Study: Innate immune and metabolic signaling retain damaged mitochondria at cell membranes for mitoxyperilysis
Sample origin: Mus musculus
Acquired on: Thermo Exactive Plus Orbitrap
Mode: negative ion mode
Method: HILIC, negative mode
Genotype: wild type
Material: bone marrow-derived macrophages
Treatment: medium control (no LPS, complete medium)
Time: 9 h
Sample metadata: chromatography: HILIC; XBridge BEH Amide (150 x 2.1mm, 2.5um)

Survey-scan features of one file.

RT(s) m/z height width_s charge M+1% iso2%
621 761.5850 3.8e6 15 1 44 10
621 202.1086 2.1e6 17 1 8 -
624 103.0401 2.2e6 17 1 4 -
626 709.5082 1.2e6 10 1 40 26
634 168.0667 7.6e6 59 1 8 -
634 150.0561 2.2e6 52 1 6 -
634 263.0438 2.0e6 37 1 7 30
636 834.5316 1.6e6 15 - - -
643 885.5533 1.3e7 12 1 49 26
643 192.0667 4.7e6 20 1 9 -
643 883.5381 4.6e6 10 1 49 -
643 464.3145 2.8e6 12 1 23 3
648 737.5390 5.9e6 12 1 42 26
648 462.2988 2.9e6 10 1 23 -
648 857.5228 2.8e6 10 1 45 -
648 786.5324 2.7e6 30 1 46 -
651 788.5480 7.0e6 34 1 46 12
651 760.5171 5.6e6 25 1 42 11
651 859.5388 1.7e6 15 1 50 -
651 60.0166 1.6e6 191 - - -
653 861.5540 1.2e7 12 1 48 23
653 436.2834 1.0e7 10 1 22 2
653 558.3338 4.5e6 10 1 27 29
656 556.3182 1.9e6 10 1 26 27
656 833.5211 1.8e6 12 - - -
658 835.5366 4.9e6 17 1 50 13
663 530.3013 1.2e7 10 1 28 32
663 178.0510 7.3e6 25 1 10 -
663 554.3469 1.6e6 10 1 24 -
666 480.3093 1.2e7 10 1 25 3
666 181.0507 4.0e6 27 1 8 -
668 478.2937 2.9e6 10 1 23 -
668 516.3220 1.3e6 10 1 24 29
673 452.2782 3.6e6 12 1 22 -
676 462.2989 1.4e6 10 1 22 -
678 558.3337 1.3e6 10 1 25 26
680 436.2834 3.8e6 10 1 22 -
680 621.3064 1.9e6 15 1 32 -
685 190.0544 1.2e7 15 1 7 4
685 619.2905 3.7e6 12 1 29 -
688 307.0976 4.1e6 10 1 19 1
688 597.3047 3.9e6 12 1 29 5
688 530.3013 2.9e6 7 1 24 29
688 449.1735 1.8e6 7 1 23 5
688 353.0489 1.7e6 10 1 18 -
688 255.2328 1.5e6 10 1 12 -
688 283.2641 1.4e6 10 1 15 -
690 480.3092 3.3e6 12 1 24 3
695 524.2987 3.5e6 22 1 25 4
700 452.2781 1.6e6 10 1 19 -
705 599.3202 2.0e7 12 1 29 6
708 597.3047 6.7e6 12 1 28 -
717 192.0336 2.7e6 22 1 5 3
720 571.2892 2.2e6 12 1 26 5
722 135.0313 7.6e7 22 1 6 -
722 117.0194 8.6e6 53 1 3 1
722 171.0080 4.8e6 22 1 4 33
725 279.0387 4.8e7 27 1 10 32
725 243.0620 1.1e7 27 1 9 1
737 302.0660 4.6e7 22 1 11 33
737 134.0473 2.5e6 22 1 4 -
739 187.0419 3.8e6 44 1 4 1
741 92.9279 1.6e7 10 - - -
741 94.9250 1.1e7 10 - - -
741 221.0122 4.0e6 58 1 5 3
741 96.9221 1.9e6 10 - - -
741 96.9695 1.4e6 10 - - -
746 89.0242 9.9e7 66 1 0 1
746 90.0276 3.5e6 63 - - -
751 268.8006 1.4e6 10 - - -
751 96.9220 1.4e6 10 - - -
754 524.2986 3.6e6 10 1 24 3
754 621.3061 1.3e6 10 1 32 4
758 619.2904 2.3e6 10 1 28 -
761 151.0261 5.5e7 22 1 5 -
763 218.1033 6.5e7 22 1 10 1
763 254.0799 2.8e6 19 1 7 32
768 157.0367 2.2e7 22 1 3 1
768 599.3203 1.2e7 10 1 29 6
773 597.3047 4.9e6 10 1 29 -
773 196.0727 2.2e6 19 1 6 -
780 571.2892 1.7e6 10 1 25 5
802 192.0336 1.6e6 24 1 5 3
810 164.8386 6.8e6 34 - - -
817 267.0732 9.7e7 29 1 11 -
817 303.0500 1.8e7 29 1 11 31
817 694.8798 1.8e6 12 2 72 -
817 135.0310 1.5e6 29 - - -
826 174.0457 1.6e7 10 1 5 64
826 134.8654 8.1e6 75 - - -
826 178.0399 1.8e6 10 - - -
829 136.8630 2.0e6 48 - - -
836 130.8893 4.3e6 55 1 9 34
836 128.8922 3.7e6 60 1 10 -
848 796.9121 3.6e6 9 2 80 -
850 146.8668 2.8e6 31 - - -
850 136.8631 1.9e6 47 - - -
853 203.0826 3.9e6 14 1 10 -
853 144.8697 2.5e6 31 - - -
855 164.0717 1.9e7 14 1 7 -
855 168.8321 1.1e7 28 - - -
855 132.8679 7.8e6 119 - - -
857 161.8424 3.1e7 31 - - -
857 159.8454 2.9e7 28 - - -
857 291.9445 1.8e6 14 1 13 63
860 830.9613 1.9e6 21 2 85 -
860 170.8293 1.3e6 28 - - -
862 165.8368 3.2e6 26 - - -
864 775.9073 1.0e7 9 2 85 -
867 162.8397 3.4e8 30 - - -
867 160.8423 3.1e8 44 - - -
867 164.8373 1.7e8 28 - - -
867 166.8352 4.4e7 28 - - -
867 158.8469 2.0e7 44 - - -
867 163.8395 1.6e7 31 - - -
867 130.0874 9.2e6 12 1 5 -
867 256.0591 3.7e6 12 1 9 27
867 263.0969 2.1e6 12 1 11 -
867 257.9601 1.8e6 12 - - -
867 817.9535 1.7e6 19 2 75 -
869 197.8078 1.8e6 56 - - -
869 278.0546 1.3e6 26 1 10 29
878 108.9019 1.3e8 12 - - -
878 112.8963 1.9e7 12 - - -
878 184.8316 9.6e6 12 - - -
878 182.8345 8.7e6 12 - - -
878 256.7669 8.6e6 12 - - -
878 186.8286 2.5e6 12 - - -
881 110.8991 9.8e7 12 - - -
881 332.6968 1.5e7 12 - - -
881 258.7639 1.3e7 12 - - -
881 334.6940 1.2e7 12 - - -
881 330.6996 8.0e6 12 - - -
881 260.7611 7.7e6 12 - - -
881 336.6912 4.7e6 12 - - -
881 482.5588 4.2e6 12 - - -
881 408.6265 3.9e6 12 - - -
881 406.6293 3.6e6 12 - - -
881 480.5616 3.3e6 12 - - -
881 556.4922 3.1e6 12 - - -
881 484.5560 2.8e6 12 - - -
881 558.4895 2.6e6 12 - - -
881 554.4949 2.1e6 12 - - -
881 410.6238 2.1e6 12 - - -
881 632.4230 1.6e6 9 - - -
881 630.4257 1.6e6 9 - - -
881 404.6320 1.6e6 12 - - -
881 262.7583 1.6e6 12 - - -
881 706.3566 1.4e6 9 - - -
881 560.4867 1.4e6 12 - - -
881 486.5534 1.3e6 12 - - -
881 478.5644 1.3e6 12 - - -
881 704.3595 1.3e6 9 - - -
885 130.0874 4.6e6 12 1 4 -
885 195.8107 1.5e6 54 - - -
888 166.8352 2.8e7 14 - - -
888 168.8321 7.4e6 14 - - -
888 256.0591 3.7e6 12 1 6 28
888 215.0327 1.6e6 12 1 7 28
890 61.9878 1.8e6 14 - - -
897 386.7151 6.0e6 20 - - -
897 648.5286 1.6e6 16 - - -
899 650.5258 1.8e6 14 - - -
906 268.8007 1.1e8 23 - - -
906 266.8037 6.5e7 23 - - -
906 326.7595 2.1e7 20 - - -
906 328.7566 1.6e7 20 - - -
906 324.7625 1.0e7 20 - - -
906 562.5886 7.4e6 20 - - -
906 384.7181 6.9e6 20 - - -
906 330.7535 6.6e6 18 - - -
906 274.7917 3.0e6 20 - - -
906 332.7505 1.4e6 20 - - -
908 92.9279 3.1e8 25 - - -
908 94.9250 2.1e8 25 - - -
908 270.7977 6.9e7 23 - - -
908 150.8867 3.9e7 23 - - -
908 152.8837 3.8e7 23 - - -
908 96.9220 3.4e7 25 - - -
908 210.8423 2.8e7 23 - - -
908 272.7948 2.2e7 23 - - -
908 208.8453 2.0e7 23 - - -
908 154.8808 1.3e7 23 - - -
908 212.8394 1.3e7 23 - - -
908 214.8363 2.2e6 20 - - -
908 140.8967 1.5e6 11 - - -
908 818.4698 1.4e6 11 - - -
910 184.8865 2.2e7 11 1 2 66
910 128.0354 1.3e7 11 1 4 -
910 350.8040 1.1e7 11 - - -
910 185.9940 1.1e7 9 1 4 25
910 584.6357 4.9e6 11 1 5 78
910 466.7210 4.8e6 11 - - -
910 468.7180 4.6e6 11 - - -
910 526.6762 4.4e6 11 - - -
910 582.6387 3.9e6 11 - - -
910 408.7625 3.6e6 11 - - -
910 524.6792 3.5e6 11 - - -
910 410.7596 2.8e6 11 - - -
910 528.6731 2.7e6 11 - - -
